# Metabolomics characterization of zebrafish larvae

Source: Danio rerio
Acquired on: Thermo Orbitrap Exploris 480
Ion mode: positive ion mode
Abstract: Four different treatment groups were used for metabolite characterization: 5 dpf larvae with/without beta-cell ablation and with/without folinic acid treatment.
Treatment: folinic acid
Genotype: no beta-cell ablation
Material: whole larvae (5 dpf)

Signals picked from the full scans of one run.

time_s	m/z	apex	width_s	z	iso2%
432	374.131	3.1e5	3	-	-
432	206.066	2.7e5	4	-	-
432	229.106	2.6e5	7	-	-
432	273.144	2.2e5	3	-	-
432	175.108	1.7e5	5	-	-
432	156.032	1.6e5	4	-	-
432	279.157	1.5e5	6	-	-
432	384.115	1.5e5	3	-	-
432	555.277	1.5e5	4	-	-
432	318.166	1.5e5	7	-	-
432	377.242	1.1e5	6	-	-
432	346.090	1.0e5	3	-	-
432	360.126	1.0e5	3	-	-
432	332.182	1.0e5	9	-	-
432	346.197	1.0e5	4	-	-
432	215.018	9.7e4	4	-	-
432	457.112	9.6e4	4	-	-
432	478.157	9.5e4	3	-	-
432	391.157	8.7e4	3	-	-
432	198.037	8.6e4	4	-	-
432	306.076	8.5e4	3	-	-
432	327.130	7.8e4	3	-	-
433	364.129	4.3e5	4	-	-
433	311.124	3.5e5	4	1	-
433	458.225	2.8e5	5	1	-
433	213.123	1.9e5	7	-	-
433	788.367	1.8e5	3	1	-
433	802.383	1.3e5	3	1	-
433	363.126	1.2e5	3	-	-
433	117.029	9.9e4	5	-	-
433	530.246	9.8e4	3	-	-
433	279.102	9.6e4	4	-	-
433	372.152	9.5e4	4	-	-
433	523.164	9.1e4	5	-	-
433	197.078	7.8e4	5	-	-
433	367.128	7.6e4	3	-	-
433	501.229	7.4e4	2	-	-
434	679.345	4.9e5	3	-	-
434	288.142	3.6e5	4	-	-
434	305.098	2.1e5	4	-	-
434	678.342	1.9e5	4	-	-
434	390.187	1.9e5	4	-	-
434	378.205	1.9e5	4	-	-
434	461.224	1.6e5	3	-	-
434	703.169	1.5e5	4	-	-
434	401.061	9.9e4	4	-	-
434	546.277	9.7e4	3	-	-
434	473.224	8.4e4	5	-	-
434	557.151	7.3e4	6	-	-
434	292.125	8.6e4	3	-	-
435	310.113	2.4e5	5	-	-
435	138.055	2.3e5	7	-	-
435	304.137	2.2e5	5	-	-
435	274.176	1.9e5	5	-	-
435	179.093	1.9e5	6	-	-
435	190.107	1.7e5	6	-	-
435	551.245	1.7e5	4	-	-
435	556.260	1.5e5	6	1	-
435	117.068	1.3e5	5	-	-
435	274.092	1.2e5	4	-	-
435	587.267	1.1e5	4	-	-
435	725.168	1.0e5	3	-	-
435	842.426	7.7e4	4	1	-
435	292.103	7.2e4	4	-	-
435	210.062	7.1e4	4	-	-
435	550.242	6.5e4	3	-	-
436	214.163	5.6e5	4	-	-
436	395.144	5.5e5	4	-	-
436	362.085	4.5e5	4	-	-
436	383.122	3.3e5	3	-	-
436	625.116	2.5e5	4	1	-
436	358.197	2.3e5	5	1	-
436	362.192	2.3e5	4	-	-
436	184.027	1.9e5	4	-	-
436	343.197	1.7e5	5	-	-
436	393.137	1.4e5	3	-	-
436	75.076	1.4e5	7	-	-
436	630.071	1.4e5	3	-	-
436	723.153	1.4e5	3	-	-
436	627.135	1.3e5	3	-	-
436	195.100	1.2e5	5	-	-
436	398.142	1.0e5	4	-	-
436	375.115	8.6e4	3	-	-
436	146.075	8.2e4	3	-	-
436	302.171	8.0e4	5	-	-
436	376.172	7.9e4	9	-	-
436	170.092	7.5e4	3	-	-
436	168.065	7.3e4	5	-	-
436	77.091	5.8e5	3	-	-
436	379.181	4.9e5	3	-	-
436	186.076	4.5e5	3	-	-
436	276.144	4.3e5	3	-	-
436	628.137	4.1e5	4	-	-
436	98.984	4.0e5	3	-	-
436	227.167	3.7e5	3	-	-
436	174.015	3.5e5	3	-	-
436	121.081	3.2e5	5	-	-
436	265.085	3.2e5	3	-	-
436	174.149	2.9e5	4	-	-
436	173.021	2.9e5	3	-	-
436	130.086	2.8e5	5	-	-
436	85.076	2.8e5	4	-	-
436	453.235	2.3e5	3	-	-
436	176.031	2.2e5	3	-	-
436	227.103	2.1e5	3	-	-
436	414.127	2.1e5	3	-	-
436	336.135	2.0e5	3	-	-
436	213.111	1.9e5	5	-	-
436	245.113	1.5e5	5	-	-
436	176.114	1.5e5	3	-	-
436	187.108	1.3e5	4	-	-
436	532.262	1.3e5	4	-	-
436	84.044	1.1e5	2	-	-
436	432.084	1.1e5	4	-	-
436	134.117	1.0e5	5	-	-
436	272.160	9.5e4	6	-	-
436	415.058	9.3e4	5	-	-
436	422.036	7.1e4	6	-	-
437	299.100	6.3e5	5	-	-
437	615.154	5.3e5	3	-	-
437	324.059	4.7e5	3	-	-
437	343.098	4.4e5	5	-	-
437	375.188	4.1e5	5	-	-
437	248.113	3.5e5	5	-	-
437	146.027	2.7e5	4	-	-
437	335.064	2.6e5	3	-	-
437	689.299	2.3e5	5	1	-
437	204.098	2.1e5	4	-	-
437	262.086	1.7e5	5	-	-
437	414.235	1.7e5	4	-	-
437	327.106	1.6e5	5	-	-
437	284.080	1.5e5	3	-	-
437	297.108	1.5e5	3	-	-
437	303.159	1.4e5	3	-	-
437	361.171	1.2e5	5	-	-
437	260.087	1.2e5	3	-	-
437	330.073	1.2e5	4	-	-
437	499.281	1.2e5	3	-	-
437	349.055	1.2e5	3	-	-
437	269.161	1.1e5	5	-	-
437	378.178	1.1e5	4	-	-
437	452.232	9.8e4	4	-	-
437	273.102	8.6e4	5	-	-
437	157.097	6.8e4	5	-	-
437	244.137	6.8e4	4	-	-
437	80.279	6.6e4	4	-	-
438	87.092	1.6e5	4	-	-
438	101.071	1.5e5	5	-	-
438	103.087	1.3e5	5	-	-
438	90.055	9.2e4	7	-	-
439	154.064	3.0e5	5	-	-
439	432.209	1.3e5	5	-	-
439	203.086	1.3e5	23	-	-
439	398.203	8.0e4	3	-	-
439	303.105	6.5e4	5	-	-
439	186.059	5.0e5	3	-	-
439	326.208	3.5e5	5	-	-
439	363.076	3.5e5	5	-	-
439	246.145	3.4e5	6	-	-
439	243.080	3.4e5	3	-	-
439	212.114	2.8e5	5	-	-
439	318.105	2.4e5	3	-	-
439	322.107	2.2e5	3	-	-
439	268.104	1.8e5	10	-	-
439	168.036	1.7e5	3	-	-
439	303.092	1.5e5	5	-	-
439	174.124	1.5e5	6	-	-
439	179.049	1.5e5	3	-	-
439	547.104	1.4e5	3	-	-
439	530.145	1.2e5	3	-	-
439	326.108	1.1e5	4	-	-
439	359.072	9.8e4	4	-	-
439	252.109	9.5e4	4	-	-
439	79.024	8.9e4	3	-	-
439	427.192	8.8e4	3	-	-
439	83.060	7.8e4	6	-	-
440	246.091	6.4e5	7	-	-
440	135.060	4.7e5	6	-	-
440	216.014	4.0e5	7	-	-
440	639.073	3.8e5	5	-	-
440	743.188	3.7e5	3	-	-
440	675.283	3.6e5	5	-	-
440	249.999	2.6e5	5	-	-
440	445.061	2.3e5	5	-	-
440	458.165	1.0e5	3	-	-
440	742.186	1.0e5	3	-	-
440	223.054	7.9e4	13	-	-
441	156.078	6.7e5	6	-	-
441	155.081	1.0e5	5	-	-
441	151.064	8.3e4	3	-	-
441	149.058	3.9e5	6	-	-
441	88.052	1.6e5	5	-	-
442	195.017	6.6e5	6	-	-
442	90.055	6.6e5	3	-	-
442	234.025	4.9e5	7	-	-
442	175.071	3.6e5	8	-	-
442	194.118	3.6e5	6	-	-
442	245.161	2.2e5	6	-	-
442	533.113	2.2e5	3	-	-
442	442.053	1.7e5	5	-	-
442	262.129	1.6e5	5	-	-
442	106.062	1.6e5	5	-	-
442	676.286	1.4e5	6	-	-
442	179.064	1.2e5	11	-	-
442	246.054	1.2e5	5	-	-
442	131.034	1.1e5	4	-	-
442	122.996	1.1e5	5	-	-
442	230.096	1.0e5	5	-	-
442	640.075	9.3e4	3	-	-
443	85.076	5.3e5	5	-	-
443	194.033	5.3e5	6	-	-
443	513.179	5.3e5	5	-	-
443	584.089	2.7e5	7	-	-
443	601.133	2.3e5	7	-	-
443	725.218	2.3e5	4	-	-
443	290.021	1.9e5	4	-	-
443	537.167	1.8e5	4	-	-
443	199.117	1.4e5	3	-	-
443	512.176	1.3e5	3	-	-
443	624.258	1.2e5	5	-	-
443	174.112	1.1e5	8	-	-
443	300.136	3.0e5	4	-	-
443	267.125	1.9e5	3	-	-
443	731.179	1.6e5	3	-	-
443	198.097	1.2e5	6	-	-
444	76.038	5.9e5	5	-	-
444	135.088	5.8e5	4	-	-
444	182.109	5.6e5	5	-	-
444	105.035	4.2e5	4	-	-
444	818.329	2.8e5	3	-	-
444	135.085	2.7e5	5	-	-
444	325.128	2.5e5	5	-	-
444	76.037	2.3e5	5	-	-
444	412.113	1.7e5	3	-	-
444	373.171	1.7e5	6	-	-
444	704.257	1.5e5	3	-	-
444	252.109	1.3e5	5	-	-
444	832.587	7.4e4	4	-	-
445	342.105	6.1e5	4	-	-
445	384.129	5.5e5	3	-	-
445	244.137	4.8e5	3	-	-
445	705.260	4.5e5	3	-	-
445	605.286	4.5e5	4	-	-
445	433.060	3.6e5	3	-	-
445	353.105	3.4e5	3	-	-
445	247.094	3.1e5	4	-	-
445	105.038	3.1e5	4	-	-
445	406.161	2.7e5	5	-	-
445	144.066	2.7e5	3	-	-
445	228.115	2.6e5	3	-	-
445	285.136	2.2e5	4	-	-
445	238.038	2.2e5	5	-	-
445	417.161	2.1e5	3	-	-
445	170.081	1.9e5	8	-	-
445	455.225	1.9e5	5	-	-
445	204.086	1.7e5	3	-	-
445	491.198	1.6e5	3	-	-
445	363.199	1.3e5	4	-	-
445	75.787	1.3e5	4	-	-
445	201.087	1.2e5	4	-	-
445	531.203	1.1e5	3	-	-
445	377.177	9.1e4	4	-	-
445	186.076	8.2e4	5	-	-
445	285.085	6.8e5	3	-	-
445	289.144	6.5e5	3	-	-
445	249.108	6.0e5	3	-	-
445	276.119	5.9e5	2	-	-
445	319.099	5.7e5	2	-	-
445	144.982	5.6e5	9	-	-
445	811.146	5.1e5	3	-	-
445	324.059	4.9e5	3	-	-
445	289.156	4.8e5	2	-	-
445	771.129	4.8e5	3	-	-
445	88.039	4.7e5	3	-	-
445	416.048	3.8e5	5	-	-
445	268.069	3.4e5	3	-	-
445	474.104	3.3e5	3	-	-
445	398.203	3.1e5	2	-	-
445	249.072	3.0e5	2	-	-
445	495.025	2.9e5	5	-	-
445	379.084	2.7e5	4	-	-
445	346.160	2.5e5	3	-	-
445	191.094	2.4e5	3	-	-
445	98.984	2.4e5	7	-	-
445	146.980	2.4e5	7	-	-
445	350.120	2.4e5	2	-	-
445	666.122	2.4e5	4	-	-
445	572.215	2.3e5	3	-	-
445	422.037	2.3e5	3	-	-
445	186.016	2.2e5	6	-	-
445	74.024	2.0e5	3	-	-
445	143.081	1.9e5	6	-	-
445	247.057	1.9e5	4	-	-
445	507.027	1.9e5	2	-	-
445	171.096	1.8e5	4	-	-
445	306.076	1.6e5	2	-	-
445	335.077	1.6e5	4	-	-
445	227.103	1.6e5	3	-	-
445	109.028	1.5e5	4	-	-
445	320.145	1.5e5	3	-	-
445	288.140	1.3e5	3	-	-
445	245.077	1.3e5	3	-	-
445	770.128	1.2e5	3	-	-
445	84.081	1.2e5	30	-	-
445	124.039	1.1e5	3	-	-
446	139.055	5.9e5	3	-	-
446	116.034	1.5e5	5	-	-
446	112.051	7.9e4	7	-	-
447	690.161	5.7e5	5	-	-
447	255.134	4.9e5	4	-	-
447	131.069	4.3e5	14	-	-
447	249.047	3.8e5	7	-	-
447	248.088	3.3e5	7	-	-
447	123.055	2.9e5	15	-	-
447	161.038	2.7e5	3	-	-
447	87.092	2.6e5	3	-	-
447	273.037	2.5e5	5	-	-
447	94.062	2.4e5	2	-	-
447	184.044	2.3e5	4	-	-
447	529.972	2.2e5	6	-	-
447	196.119	1.9e5	2	-	-
447	197.103	1.9e5	2	-	-
447	627.950	1.9e5	4	-	-
447	689.158	1.7e5	5	-	-
447	425.177	1.7e5	7	-	-
447	346.586	1.7e5	3	-	-
447	237.016	1.6e5	5	-	-
447	414.884	1.6e5	3	-	-
447	126.022	1.4e5	5	-	-
447	76.908	1.4e5	3	-	-
447	329.013	1.4e5	4	-	-
447	112.023	1.2e5	5	-	-
447	163.071	1.2e5	3	-	-
447	275.935	1.2e5	5	-	-
447	300.984	1.1e5	7	-	-
447	73.791	9.7e4	3	-	-
447	280.964	9.7e4	3	-	-
447	394.074	8.6e4	3	-	-
447	201.124	7.8e4	5	-	-
447	347.024	6.5e4	4	-	-
448	320.158	4.8e5	3	-	-
448	100.063	4.4e5	3	-	-
448	262.103	3.8e5	4	-	-
448	522.019	3.3e5	6	-	-
448	316.150	2.9e5	4	-	-
448	275.160	2.9e5	3	-	-
448	99.055	2.8e5	3	-	-
448	287.064	2.8e5	5	-	-
448	193.082	2.6e5	4	-	-
448	489.115	2.6e5	3	-	-
448	231.097	2.6e5	3	-	-
448	189.123	2.5e5	5	-	-
448	267.057	2.4e5	5	-	-
448	146.064	2.2e5	5	-	-
448	279.065	2.0e5	5	-	-
448	101.071	1.9e5	4	-	-
448	241.118	1.6e5	3	-	-
448	160.060	1.5e5	4	-	-
448	213.025	1.3e5	4	-	-
448	274.125	1.3e5	4	-	-
448	83.060	1.3e5	3	-	-
448	222.001	1.1e5	5	-	-
448	86.063	8.6e4	11	-	-
448	87.055	8.3e4	4	-	-
448	525.028	6.9e4	6	-	-
449	225.016	6.0e5	5	-	-
449	207.005	2.2e5	5	-	-
449	246.108	1.9e5	3	-	-
449	224.128	1.0e5	7	-	-
449	106.086	9.0e4	5	-	-
449	344.086	8.9e4	4	-	-
449	199.144	8.9e4	3	-	-
449	146.081	5.2e5	4	-	-
449	278.064	5.2e5	5	-	-
449	231.036	4.1e5	5	-	-
449	221.037	3.9e5	5	-	-
449	284.084	3.3e5	5	-	-
449	158.129	2.9e5	10	-	-
449	127.039	1.5e5	4	-	-
449	285.119	1.1e5	7	-	-
449	133.059	1.1e5	4	-	-
449	152.049	9.9e4	3	-	-
449	92.016	9.2e4	5	-	-
449	99.092	7.6e4	6	-	-
449	146.118	6.6e4	4	-	-
450	246.091	6.8e5	12	-	-
450	165.051	6.4e5	12	-	-
450	637.202	6.3e5	4	-	-
450	218.059	5.7e5	4	-	-
450	495.999	5.1e5	5	-	-
450	307.083	5.1e5	3	-	-
450	641.206	5.0e5	4	-	-
450	625.181	4.7e5	4	-	-
450	214.099	4.5e5	5	-	-
450	320.108	4.1e5	3	-	-
450	271.104	3.9e5	6	1	-
450	513.027	3.7e5	6	-	-
450	447.068	3.7e5	3	-	-
450	164.093	3.2e5	6	-	-
450	640.204	3.0e5	4	-	-
